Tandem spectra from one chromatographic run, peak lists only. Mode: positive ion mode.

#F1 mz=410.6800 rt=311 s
strong (>30%): 392.3125 394.2216 397.1895 396.2068 395.2546 394.3834 380.2517
medium (5-30%): 143.0914 195.0220 147.0438 150.1431 376.2724 368.2470 265.0443

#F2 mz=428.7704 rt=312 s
strong (>30%): 410.2497 412.3156 411.2235
medium (5-30%): 409.2085 382.2352 427.2109 393.0582 380.1407 323.0082 147.1142 384.1203 267.1588 316.0721 359.0881

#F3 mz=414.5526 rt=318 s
strong (>30%): 396.3495 343.1535 398.2541 141.9928 214.2404 143.0036 131.1463
medium (5-30%): 185.1800 343.2932 379.0532 290.9908 253.1715 355.1779 284.1157

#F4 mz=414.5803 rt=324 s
strong (>30%): 412.2545 396.2798 343.2694 399.2425
medium (5-30%): 397.1755 398.2780 410.2167 394.2379 197.0218 159.0152 126.1483 144.9996 157.0945 183.1176

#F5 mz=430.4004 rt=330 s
strong (>30%): 412.2150 150.0981 413.2882 178.1222 220.0963
medium (5-30%): 151.1045 162.0639 380.2765 398.2657 136.1316 384.1858 414.2367 399.3834 385.1909

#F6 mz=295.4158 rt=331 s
strong (>30%): 276.9819 268.7406 285.0221 277.1683 240.8656 250.2099 123.1144 265.1235 139.1463 278.0222 119.1462
medium (5-30%): 193.0525 259.0853 262.9596

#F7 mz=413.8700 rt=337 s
strong (>30%): 412.2548
medium (5-30%): 394.2482 396.3068 395.1417
weak (<5%): 155.0113 379.2306 213.0709 118.9297 397.1913 343.1630 398.1944 253.1185 329.2455 161.0279

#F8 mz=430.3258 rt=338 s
strong (>30%): 412.2733 428.2571 410.2245 413.2038 414.2437
medium (5-30%): 411.2390 150.1499 147.0490 260.2253 398.2384 178.1468
weak (<5%): 393.1582 394.3142 395.1119

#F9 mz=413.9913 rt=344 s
strong (>30%): 412.2365
medium (5-30%): 182.1590 168.1529 394.2301 396.3086 397.1701 157.0934 150.1084 169.0204 341.1870 185.0730
weak (<5%): 395.1228 343.2431 171.0291

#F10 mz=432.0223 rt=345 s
strong (>30%): 251.1284 414.2574 269.1261 412.2370 428.3369
medium (5-30%): 413.1981 209.1277 430.2701 126.1151 195.0748 157.1606 252.2018 155.1164 183.1114

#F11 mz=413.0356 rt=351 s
strong (>30%): 394.1718 395.0877
medium (5-30%): 396.1822 411.1533 394.3329 182.0824 393.1489 168.1592 157.0460 367.1550 392.1406 162.1140 155.0788 343.2526

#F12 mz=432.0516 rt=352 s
strong (>30%): 412.2083 430.3141 413.1982
medium (5-30%): 391.0049 414.0932 414.3141 415.1984 358.2910 394.2688 136.1033 384.1445 235.1079 269.1551 390.0084

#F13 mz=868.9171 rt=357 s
strong (>30%): 706.4101 722.3584 398.2668 707.3574 723.3002
medium (5-30%): 399.3374 724.2806 708.3588 381.1447 560.2746 380.1988
weak (<5%): 723.5463 400.1466 400.3640

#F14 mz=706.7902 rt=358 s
strong (>30%): 398.2760 560.3027 399.2691
medium (5-30%): 561.2877
weak (<5%): 562.2454 380.3244 561.4735 400.3108 251.0531 327.2582

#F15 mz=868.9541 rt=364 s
strong (>30%): 722.3924 706.3638 723.3430 707.3924
medium (5-30%): 398.2943 724.3273 708.3779 560.3306
weak (<5%): 399.2997 380.2951 561.2990 562.3564

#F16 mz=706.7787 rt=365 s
strong (>30%): 560.3215 398.2938 561.2975
medium (5-30%): 399.2981 562.2906 389.1123
weak (<5%): 452.0455 687.1444 689.1879 643.0448

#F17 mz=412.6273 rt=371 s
strong (>30%): 394.2153 382.2914 396.3289
medium (5-30%): 397.2278 395.2503 393.1552 410.2051 145.1698 133.0617 309.2344 209.1290 267.0988 341.0624 204.0770

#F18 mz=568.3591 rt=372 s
strong (>30%): 465.1851 508.2305 419.2626 509.2148 550.1638 420.2207 549.1843 552.1520 479.1850
medium (5-30%): 551.1486 513.1516 464.1360 359.2372 437.2310

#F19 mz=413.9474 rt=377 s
strong (>30%): 412.2435 396.3018 394.2229 382.2808 397.2205 395.1797
medium (5-30%): 251.1751 250.0074 378.1273 384.1509 195.0610 166.0244 146.1663 176.1156

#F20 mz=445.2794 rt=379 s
strong (>30%): 409.2214 427.2570 410.2300
medium (5-30%): 428.2094 285.1036 426.2527 391.2314 398.2870 311.1457 425.2169 359.0503 331.2117 429.1918 408.2792

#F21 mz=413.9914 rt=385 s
strong (>30%): 412.2874 396.2439
medium (5-30%): 394.1375 397.1795 398.1663 267.1613 268.0815 295.0381 395.2442 311.2701 173.1584 227.9283 250.9521 379.0609

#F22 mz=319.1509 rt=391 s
strong (>30%): 301.0876 283.0778
medium (5-30%): 302.0859 231.0411 284.0773 265.0565 217.0406 267.0545 299.1132
weak (<5%): 257.0791 235.0415 255.0605 249.0446 187.0424

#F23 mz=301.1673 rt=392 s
strong (>30%): 283.0972
medium (5-30%): 217.0645 265.0703 284.0893 187.0680 255.0838 214.9958
weak (<5%): 241.0653 227.0260 203.0524 245.0498 257.1156 189.0068 231.0344

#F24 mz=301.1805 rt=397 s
strong (>30%): 283.0974
medium (5-30%): 217.0138 265.0746 284.1030 255.0931 187.0337 215.0271 281.0710
weak (<5%): 241.0024 227.0474 266.0573 245.0564 177.0762 257.1049

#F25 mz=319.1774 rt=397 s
strong (>30%): 301.0850 283.1061 299.0679
medium (5-30%): 302.1052 284.0929 231.0131 217.0205 257.1268 205.0137 265.1686 267.0712 245.0141
weak (<5%): 300.0609 249.0591

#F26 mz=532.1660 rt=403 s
strong (>30%): 514.2517 496.2469 494.1722 476.2574 415.2460 512.2521 311.2108 396.1925 293.2110 377.2163 478.2702
medium (5-30%): 394.2154 477.2576 395.1704

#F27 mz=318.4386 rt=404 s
strong (>30%): 299.0587 249.0167
medium (5-30%): 283.0946 281.0732 231.0465 267.0553 300.0479 301.0757 273.0294 259.0741 250.0123 255.0900 232.0386 282.0938

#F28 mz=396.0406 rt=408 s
strong (>30%): 166.1445 381.2549 164.1266 152.1319 150.1025 157.1284
medium (5-30%): 162.1090 394.2319 382.2055 129.1129 143.0664 213.0771 380.2490 142.0713

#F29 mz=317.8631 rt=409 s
strong (>30%): 299.0854 301.0765 231.0687 204.9904
medium (5-30%): 248.9836 266.9902 281.0573 257.0407 273.0681 251.0707 265.0133 255.0784 259.0212 300.0047

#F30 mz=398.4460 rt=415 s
strong (>30%): 327.1669 382.3344 157.1169
medium (5-30%): 131.0576 380.3419 383.4246 159.1467 127.9811 253.1617 196.9905 166.0531 326.3596 383.1161 187.0533

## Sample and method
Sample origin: Fungi
Acquired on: amaZon X
Preparation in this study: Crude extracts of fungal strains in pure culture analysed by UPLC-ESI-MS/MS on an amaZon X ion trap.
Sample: setting: root endosphere isolate; material: crude extract of pure fungal culture; method: UPLC-ESI-MS/MS, amaZon X
Dataset: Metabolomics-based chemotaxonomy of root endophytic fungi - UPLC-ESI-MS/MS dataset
